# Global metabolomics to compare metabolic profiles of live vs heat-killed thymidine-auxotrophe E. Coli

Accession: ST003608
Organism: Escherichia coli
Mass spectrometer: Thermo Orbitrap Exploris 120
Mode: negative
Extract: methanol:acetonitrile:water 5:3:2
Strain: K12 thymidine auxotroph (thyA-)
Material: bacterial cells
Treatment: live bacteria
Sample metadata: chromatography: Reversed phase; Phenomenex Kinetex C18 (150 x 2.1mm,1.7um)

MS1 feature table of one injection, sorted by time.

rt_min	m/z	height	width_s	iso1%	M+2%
2.76	756.554	2.8e5	9	-	-
2.76	389.326	2.8e5	8	-	-
2.76	733.434	2.4e5	5	-	-
2.76	337.018	2.2e5	2	-	-
2.76	65.482	1.4e5	21	-	-
2.76	97.328	1.4e5	11	-	-
2.76	127.897	1.3e5	17	-	-
2.76	309.174	1.0e5	3	-	-
2.76	288.073	1.0e5	3	-	-
2.76	175.080	8.9e4	3	-	-
2.76	727.496	8.7e4	3	-	-
2.76	742.539	6.8e5	19	-	-
2.76	760.467	5.2e5	10	-	-
2.76	736.622	4.3e5	13	-	-
2.76	729.527	3.4e5	10	-	-
2.76	289.070	2.4e5	3	-	-
2.76	596.348	1.8e5	11	-	-
2.76	753.647	1.6e5	11	-	-
2.76	721.604	1.5e5	7	-	-
2.76	425.072	1.1e5	3	-	-
2.76	174.042	1.1e5	4	-	-
2.76	77.141	9.3e4	5	-	-
2.76	82.972	9.2e4	2	-	-
2.76	481.302	8.7e4	3	-	-
2.76	65.372	8.7e4	3	-	-
2.76	566.247	8.0e4	2	-	-
2.77	130.957	5.1e5	28	-	-
2.77	241.217	3.7e5	2	-	-
2.77	379.082	1.8e5	5	-	-
2.77	423.145	1.3e5	7	-	-
2.77	65.014	1.1e5	3	-	-
2.77	396.296	1.0e5	9	-	-
2.77	145.027	8.9e4	2	-	-
2.77	146.035	1.2e5	5	-	-
2.77	391.289	1.2e5	2	-	-
2.78	632.430	2.8e5	5	-	-
2.78	278.054	2.4e5	14	-	-
2.78	473.271	1.5e5	5	-	-
2.78	714.508	1.4e5	9	-	-
2.78	280.046	9.3e4	5	-	-
2.78	365.240	2.7e5	2	-	-
2.78	718.315	2.0e5	11	-	-
2.78	822.649	1.3e5	4	-	-
2.78	366.251	1.1e5	6	-	-
2.79	509.342	2.5e5	3	-	-
2.79	725.284	1.3e5	6	-	-
2.79	136.026	1.1e5	7	-	-
2.79	72.943	8.2e4	5	-	-
2.79	526.377	1.2e5	4	-	-
2.79	715.423	9.9e4	3	-	-
2.79	347.262	9.0e4	3	-	-
2.79	633.433	8.5e4	2	-	-
2.80	571.112	1.7e5	2	-	-
2.80	110.899	1.1e5	2	-	-
2.80	141.017	1.0e5	4	-	-
2.80	489.265	8.7e4	2	-	-
2.80	815.494	7.8e4	4	-	-
2.80	277.068	7.3e4	1	-	-
2.80	134.897	2.3e5	1	-	-
2.80	577.246	1.0e5	3	-	-
2.81	125.900	3.0e5	29	-	-
2.81	70.946	1.5e5	3	-	-
2.81	583.399	1.3e5	3	-	-
2.81	128.035	1.2e5	6	-	-
2.81	368.249	1.2e5	5	-	-
2.81	229.067	1.1e5	4	-	-
2.81	281.129	1.1e5	3	-	-
2.81	669.298	1.0e5	2	-	-
2.81	169.389	1.0e5	10	-	-
2.81	395.239	9.8e4	7	-	-
2.81	770.570	8.4e4	2	-	-
2.81	173.046	6.0e4	3	-	-
2.81	81.501	6.6e5	1	-	-
2.81	72.607	7.1e4	8	-	-
2.82	592.336	1.5e5	7	-	-
2.82	571.513	1.4e5	2	-	-
2.82	734.436	1.4e5	2	-	-
2.82	277.058	1.1e5	5	-	-
2.82	94.981	1.0e5	8	-	-
2.82	160.038	2.3e5	2	-	-
2.82	132.954	2.2e5	17	-	-
2.82	771.518	2.0e5	4	41	-
2.82	344.170	1.8e5	4	-	-
2.82	127.341	1.8e5	2	-	-
2.82	474.388	1.5e5	7	-	-
2.82	91.816	1.4e5	4	-	-
2.82	365.288	1.8e5	4	-	-
2.82	171.832	1.4e5	1	-	-
2.82	791.403	1.3e5	17	-	-
2.82	183.377	1.3e5	1	-	-
2.82	160.869	1.1e5	4	-	-
2.82	285.083	1.0e5	3	-	-
2.82	327.180	7.4e4	1	-	-
2.83	365.245	3.9e5	21	31	-
2.83	241.217	3.6e5	2	-	-
2.83	156.945	1.5e5	12	-	-
2.83	546.240	9.6e4	5	-	-
2.83	423.252	9.2e4	3	-	-
2.83	256.236	8.7e4	2	-	-
2.83	343.041	8.6e4	4	-	-
2.83	833.428	3.2e5	3	65	-
2.83	349.073	1.5e5	2	-	-
2.83	547.235	1.3e5	6	-	-
2.83	261.985	1.3e5	12	-	-
2.83	81.724	1.1e5	2	-	-
2.84	509.382	3.9e5	31	-	-
2.84	127.341	1.7e5	2	-	-
2.84	138.890	1.6e5	8	-	-
2.84	410.294	1.4e5	4	-	-
2.84	126.905	1.1e5	5	-	-
2.84	484.331	1.1e5	6	-	-
2.84	309.174	9.3e4	4	-	-
2.84	167.837	4.5e5	15	-	-
2.84	366.283	1.4e5	2	-	-
2.84	754.550	1.4e5	5	-	-
2.84	686.477	1.3e5	6	-	-
2.84	515.362	1.2e5	2	-	-
2.84	506.208	1.2e5	6	-	-
2.84	510.341	1.0e5	2	-	-
2.84	84.391	1.0e5	1	-	-
2.84	148.994	9.7e4	1	-	-
2.84	168.989	8.6e4	5	-	-
2.84	392.317	8.6e4	1	-	-
2.85	694.547	9.4e4	4	-	-
2.85	65.014	1.3e5	4	-	-
2.85	248.582	1.3e5	4	-	-
2.86	84.009	3.8e5	40	-	-
2.86	723.610	2.0e5	4	-	-
2.86	721.603	1.9e5	2	-	-
2.86	171.832	1.5e5	3	-	-
2.86	72.943	1.1e5	2	-	-
2.86	299.045	1.0e5	3	-	-
2.86	141.017	9.3e4	4	-	-
2.86	439.284	9.1e4	3	-	-
2.87	382.263	1.1e5	4	-	-
2.87	744.548	8.3e4	5	-	-
2.87	127.341	1.8e5	2	-	-
2.87	110.899	1.5e5	6	-	-
2.87	88.004	9.2e4	2	-	-
2.87	134.897	2.5e5	3	-	-
2.87	389.293	2.4e5	12	-	-
2.87	377.299	2.1e5	7	-	-
2.87	573.323	1.9e5	10	-	-
2.87	280.047	1.8e5	2	-	-
2.87	365.239	1.7e5	3	-	-
2.87	546.240	1.5e5	3	-	-
2.87	733.611	1.4e5	2	-	-
2.87	523.217	1.3e5	3	-	-
2.87	680.477	1.2e5	3	-	-
2.87	421.157	1.1e5	6	-	-
2.87	365.231	1.1e5	8	-	-
2.87	753.647	1.0e5	3	-	-
2.87	662.377	9.2e4	2	-	-
2.87	240.077	8.2e4	2	-	-
2.88	467.232	1.3e5	4	-	-
2.88	281.129	1.0e5	3	-	-
2.88	378.294	1.4e5	2	-	-
2.88	845.591	1.3e5	2	-	-
2.88	730.539	1.2e5	8	-	-
2.88	277.058	8.9e4	2	-	-
2.89	331.284	1.2e5	3	-	-
2.89	152.884	1.0e5	4	-	-
2.89	661.359	9.9e4	2	-	-
2.89	489.265	9.3e4	2	-	-
2.89	762.464	1.8e5	4	-	-
2.89	208.935	1.6e5	4	-	-
2.89	734.436	1.1e5	15	-	-
2.89	696.463	1.0e5	2	-	-
2.90	652.518	1.7e5	3	-	-
2.90	70.946	1.4e5	6	-	-
2.90	344.170	2.4e5	5	-	-
2.90	831.576	2.3e5	5	-	-
2.90	119.947	1.3e5	3	-	-
2.91	78.057	2.3e5	3	-	-
2.91	481.115	1.7e5	4	-	-
2.91	216.854	1.6e5	2	-	-
2.91	402.142	1.6e5	5	-	-
2.91	268.059	1.5e5	4	-	-
2.91	658.445	1.4e5	5	-	-
2.91	677.579	1.4e5	4	-	-
2.91	815.494	1.2e5	4	-	-
2.91	126.905	9.5e4	5	-	-
2.91	392.317	9.5e4	2	-	-
2.91	581.434	4.3e5	4	-	-
2.91	735.619	2.6e5	1	-	-
2.91	127.341	1.7e5	3	-	-
2.91	733.612	1.5e5	3	-	-
2.91	732.609	1.3e5	7	-	-
2.91	611.329	1.3e5	1	-	-
2.91	91.816	1.2e5	2	-	-
2.91	150.887	1.2e5	4	-	-
2.91	529.297	1.1e5	3	-	-
2.91	169.388	1.0e5	1	-	-
2.91	460.258	1.0e5	2	-	-
2.91	702.487	1.0e5	3	-	-
2.91	116.972	1.0e5	4	-	-
2.91	256.236	9.1e4	3	-	-
2.91	630.371	9.0e4	2	-	-
2.91	593.259	8.9e4	4	-	-
2.91	279.054	8.9e4	3	-	-
2.91	577.264	8.1e4	2	-	-
2.91	456.281	7.7e4	2	-	-
2.91	336.967	6.9e4	1	-	-
2.91	547.235	1.5e5	5	-	-
2.91	199.007	1.1e5	4	-	-
2.91	824.649	8.9e4	2	-	-
2.92	395.293	4.9e5	71	-	-
2.92	96.922	2.0e5	7	-	-
2.92	832.579	9.8e4	4	-	-
2.92	108.902	2.3e5	6	-	-
2.92	501.248	1.4e5	9	-	-
2.92	472.276	8.9e4	3	-	-
2.93	583.431	1.4e5	7	-	-
2.93	242.176	1.4e5	2	-	-
2.93	369.241	1.3e5	2	-	-
2.93	315.254	9.1e4	3	-	-
2.93	503.226	8.5e4	1	-	-
2.93	722.606	7.5e4	2	-	-
2.93	648.308	3.2e5	3	-	-
2.93	65.260	3.1e5	23	-	-
2.93	110.976	1.8e5	16	-	-
2.93	582.438	1.6e5	5	-	-
2.93	160.869	1.5e5	4	-	-
2.93	91.816	1.5e5	3	-	-
2.93	597.447	1.5e5	14	-	-
2.93	669.298	1.5e5	4	-	-
2.93	509.394	1.4e5	4	-	-
2.93	757.558	1.4e5	6	-	-
2.93	457.275	1.3e5	9	-	-
2.93	366.284	1.2e5	2	-	-
2.93	72.943	1.2e5	5	-	-
2.93	396.296	1.2e5	4	-	-
2.93	802.433	1.2e5	2	-	-
2.93	448.239	1.1e5	2	-	-
2.93	140.986	1.0e5	2	-	-
2.93	755.547	1.0e5	6	-	-
2.93	156.866	9.2e4	4	-	-
2.94	509.384	4.3e5	68	-	-
2.94	677.587	2.2e5	4	-	-
2.94	127.341	1.9e5	2	-	-
2.94	118.016	1.3e5	3	-	-
2.94	365.295	1.3e5	2	-	-
2.94	169.389	1.0e5	6	-	-
2.94	689.496	9.6e4	3	-	-
2.94	145.027	8.9e4	3	-	-
2.94	779.461	2.1e5	3	-	-
2.94	820.563	1.7e5	4	-	-
2.94	657.454	1.5e5	4	-	-
2.94	411.288	1.4e5	9	-	-
2.94	715.423	1.2e5	6	-	-
2.95	591.343	1.6e5	7	-	-
2.95	266.151	1.0e5	9	-	-
2.95	72.607	7.5e4	2	-	-
2.95	127.341	1.7e5	2	-	-
2.95	80.279	1.6e5	3	-	-
2.96	80.167	4.5e5	2	-	-
2.96	821.451	1.8e5	4	-	-
2.96	821.427	1.1e5	1	-	-
2.96	847.444	4.6e5	4	-	-
2.96	186.881	2.2e5	1	-	-
2.96	80.975	1.8e5	3	-	-
2.96	202.970	1.8e5	8	-	-
2.96	291.066	1.6e5	2	-	-
2.96	538.396	1.1e5	4	-	-
2.96	218.941	9.5e4	3	-	-
2.96	83.281	3.0e5	3	-	-
2.96	348.093	9.3e4	1	-	-
2.97	807.474	3.4e5	6	-	-
2.97	134.897	2.8e5	4	-	-
2.97	248.973	2.6e5	8	-	-
2.97	413.231	1.0e5	3	-	-
2.97	277.057	1.1e5	4	-	-
2.97	97.328	8.0e4	6	-	-
2.98	848.446	2.9e5	4	-	-
2.98	134.866	1.5e5	5	-	-
2.98	365.289	1.4e5	4	-	-
2.98	187.132	1.1e5	2	-	-
2.98	367.246	4.3e5	5	-	-
2.98	251.096	1.4e5	11	-	-
2.98	149.995	1.3e5	16	-	-
2.98	443.268	9.4e4	4	-	-
2.99	123.902	6.9e5	53	-	-
2.99	158.871	3.2e5	4	-	-
2.99	509.342	2.4e5	4	29	-
2.99	526.378	1.5e5	11	-	-
2.99	86.060	3.0e5	3	-	-
2.99	429.214	2.1e5	8	-	-
2.99	127.341	1.9e5	3	-	-
2.99	873.459	1.5e5	2	-	-
2.99	623.215	1.2e5	3	-	-
2.99	588.359	1.2e5	4	-	-
2.99	434.169	1.1e5	2	-	-
2.99	559.308	1.1e5	2	-	-
2.99	541.352	1.0e5	2	-	-
2.99	370.269	1.0e5	4	-	-
2.99	379.082	9.6e4	8	-	-
3.00	832.496	2.7e5	3	-	-
3.00	171.832	2.2e5	4	-	-
3.00	242.176	1.6e5	2	-	-
3.00	592.336	1.5e5	4	-	-
3.00	808.478	1.1e5	5	-	-
3.00	573.331	9.2e4	2	-	-
3.00	91.567	8.0e4	3	-	-
3.00	135.902	1.1e5	2	-	-
3.00	641.572	7.6e4	2	-	-
3.00	831.493	2.8e5	5	-	-
3.00	493.188	1.1e5	3	-	-
3.00	439.283	9.1e4	3	-	-
3.00	160.911	7.7e4	2	-	-
3.01	273.075	3.3e5	31	-	-
3.01	396.296	1.4e5	4	-	-
3.01	311.981	1.3e5	9	-	-
3.01	617.482	1.2e5	5	-	-
3.01	65.014	1.2e5	4	-	-
3.01	611.384	9.8e4	2	-	-
3.01	497.128	6.6e4	3	-	-
3.01	158.912	1.5e5	19	-	-
3.01	87.009	1.4e5	4	-	-
3.01	174.042	1.1e5	4	-	-
3.01	309.174	1.0e5	2	-	-
3.02	417.341	2.4e5	5	-	-
3.02	91.816	1.3e5	2	-	-
3.02	729.625	2.8e5	2	53	-
3.02	561.438	1.1e5	2	-	-
3.02	493.367	9.9e4	2	-	-
3.03	261.985	1.4e5	7	-	-
3.03	845.591	1.1e5	3	-	-
3.03	722.607	9.3e4	2	-	-
3.03	577.265	7.3e4	3	-	-
3.03	160.870	6.5e4	2	-	-
3.03	351.221	5.0e5	2	36	-
3.03	731.436	4.4e5	45	-	-
3.03	291.210	3.8e5	2	-	-
3.03	134.897	2.4e5	5	-	-
3.03	733.434	2.3e5	13	-	-
3.03	417.172	2.0e5	14	-	-
3.03	365.241	1.7e5	4	-	-
3.03	797.556	1.3e5	5	-	-
3.03	529.297	1.1e5	7	-	-
3.03	126.905	1.1e5	3	-	-
3.03	229.067	1.0e5	2	-	-
3.03	169.388	1.0e5	4	-	-
3.03	119.947	9.8e4	2	-	-
3.04	112.986	6.1e5	11	-	-
3.04	160.868	2.5e5	14	-	-
3.04	351.069	1.4e5	14	-	-
3.04	248.582	1.2e5	5	-	-
3.04	411.288	1.1e5	3	-	-
3.04	525.357	1.1e5	2	-	-
3.04	465.308	9.4e4	3	-	-
3.04	695.542	9.2e4	6	-	-
3.04	546.239	8.8e4	3	-	-
3.04	366.252	8.8e4	2	-	-
3.04	720.490	8.3e4	2	-	-
3.04	91.567	7.4e4	6	-	-
3.04	433.167	3.3e5	13	-	-
3.04	407.061	1.8e5	3	-	-
3.04	761.470	1.7e5	8	-	-
3.04	500.252	9.0e4	2	-	-
3.04	425.071	8.9e4	3	-	-
3.05	725.283	1.1e5	2	-	-
3.05	574.325	6.9e4	2	-	-
3.05	365.284	4.5e5	9	-	-
3.05	367.246	3.1e5	9	-	-
3.05	389.293	1.6e5	6	-	-
3.05	694.548	1.4e5	3	-	-
3.05	753.640	1.3e5	3	-	-
3.05	689.496	1.3e5	5	-	-
3.05	762.464	1.3e5	5	-	-
3.05	511.335	1.1e5	2	-	-
3.05	604.355	1.1e5	2	-	-
3.05	365.297	8.4e4	2	-	-
3.05	832.579	1.3e5	5	-	-
3.05	351.087	9.9e4	7	-	-
3.05	504.211	9.8e4	8	-	-
3.05	630.371	9.2e4	3	-	-
3.05	187.098	7.8e4	2	-	-
3.05	315.254	7.2e4	2	-	-
3.06	171.832	1.3e5	3	-	-
3.06	447.244	9.5e4	5	-	-
3.06	728.498	7.8e4	4	-	-
3.06	547.235	1.3e5	6	-	-
3.06	109.016	1.2e5	3	-	-
3.07	422.150	2.0e5	17	-	-
3.07	127.341	1.7e5	1	-	-
3.07	419.169	1.1e5	3	-	-
3.07	413.231	1.1e5	4	-	-
3.07	136.899	1.0e5	5	-	-
3.07	503.227	9.0e4	5	-	-
3.07	317.225	7.0e4	1	-	-
3.07	281.249	3.9e5	3	23	-
3.07	480.119	1.2e5	6	-	-
3.07	174.042	1.0e5	2	-	-
3.07	753.590	1.0e5	4	-	-
3.07	365.236	9.8e4	6	-	-
3.07	641.572	8.9e4	3	-	-
3.08	72.993	1.2e5	9	-	-
3.08	633.450	1.1e5	3	-	-
3.08	79.614	6.8e4	2	-	-
3.08	760.467	3.3e5	12	-	-
